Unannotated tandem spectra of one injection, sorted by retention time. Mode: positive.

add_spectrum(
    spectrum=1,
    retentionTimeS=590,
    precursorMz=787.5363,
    productMz=[122.0979, 123.0949, 124.0879, 125.0822, 439.2070, 551.3279, 551.3562, 552.3350, 663.4536, 664.4623],
    intensity=[22, 23, 100, 34, 14, 15, 13, 14, 59, 24]
)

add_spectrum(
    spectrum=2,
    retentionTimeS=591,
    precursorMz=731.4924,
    productMz=[179.1095, 248.1815, 373.9149, 551.3052, 607.3869, 663.4662, 665.4532, 686.4326, 687.4562, 731.4847],
    intensity=[14, 15, 11, 10, 22, 18, 9, 11, 17, 100]
)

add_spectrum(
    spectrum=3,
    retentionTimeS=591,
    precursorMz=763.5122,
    productMz=[97.0745, 100.0722, 101.0721, 101.1041, 102.1291, 272.9911, 442.1657, 601.4752, 607.4025, 725.3604],
    intensity=[15, 3, 100, 3, 11, 3, 3, 3, 4, 3]
)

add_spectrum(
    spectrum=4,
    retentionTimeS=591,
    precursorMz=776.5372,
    productMz=[110.0702, 113.0718, 115.0881, 327.0760, 495.2629, 607.3826, 663.4558, 664.4588, 693.9930, 776.5350],
    intensity=[22, 64, 22, 40, 98, 24, 100, 63, 42, 31]
)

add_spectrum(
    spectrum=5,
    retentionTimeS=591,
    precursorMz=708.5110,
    productMz=[383.1529, 439.1969, 495.2563, 496.2702, 551.3243, 607.3908, 608.3906, 663.4514, 664.4586, 708.5087],
    intensity=[28, 34, 66, 50, 47, 63, 28, 57, 24, 100]
)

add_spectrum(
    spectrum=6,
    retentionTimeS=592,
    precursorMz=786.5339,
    productMz=[122.0976, 123.0922, 124.0866, 495.2708, 551.3231, 552.3258, 608.3904, 663.4512, 664.4139, 664.4540],
    intensity=[14, 18, 100, 23, 11, 10, 11, 28, 11, 18]
)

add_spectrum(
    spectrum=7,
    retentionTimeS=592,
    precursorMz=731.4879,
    productMz=[239.1078, 250.0459, 363.1692, 383.1675, 496.2568, 509.2800, 551.3357, 609.3983, 729.7654, 731.4901],
    intensity=[15, 18, 23, 17, 17, 24, 15, 18, 19, 100]
)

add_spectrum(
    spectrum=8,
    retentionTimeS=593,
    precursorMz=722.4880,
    productMz=[383.1371, 439.2092, 495.2706, 496.2610, 497.2710, 551.3219, 607.3874, 663.4550, 664.4598, 665.4560],
    intensity=[22, 42, 26, 22, 15, 53, 31, 100, 49, 15]
)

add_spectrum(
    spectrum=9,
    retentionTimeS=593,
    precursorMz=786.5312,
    productMz=[123.0924, 124.0874, 125.0851, 178.9991, 180.9747, 194.9972, 282.1082, 663.4517, 783.6407, 784.6398],
    intensity=[20, 100, 53, 20, 31, 36, 19, 28, 27, 21]
)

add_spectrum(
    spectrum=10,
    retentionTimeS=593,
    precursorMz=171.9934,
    productMz=[148.9786, 149.1423, 158.9766, 171.9967],
    intensity=[100, 10, 54, 97]
)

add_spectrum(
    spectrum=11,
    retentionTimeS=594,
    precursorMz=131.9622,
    productMz=[103.9553, 121.9669, 123.6924, 131.9651],
    intensity=[26, 100, 5, 31]
)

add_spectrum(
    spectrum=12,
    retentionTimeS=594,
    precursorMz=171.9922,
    productMz=[148.9771, 158.9740, 159.9665, 171.9919],
    intensity=[98, 72, 24, 100]
)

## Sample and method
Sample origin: Homo sapiens
MS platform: maXis
Study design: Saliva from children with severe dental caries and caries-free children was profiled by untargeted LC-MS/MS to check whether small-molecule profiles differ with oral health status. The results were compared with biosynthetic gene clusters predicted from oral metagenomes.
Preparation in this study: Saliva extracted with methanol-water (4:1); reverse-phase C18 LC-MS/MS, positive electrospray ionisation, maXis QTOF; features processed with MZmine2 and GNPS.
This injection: method: C18 reverse phase, ESI positive, maXis; extract: methanol-water (4:1); clinical group: severe dental caries; dentition stage: Mixed; material: saliva
Project: Children Saliva
MassIVE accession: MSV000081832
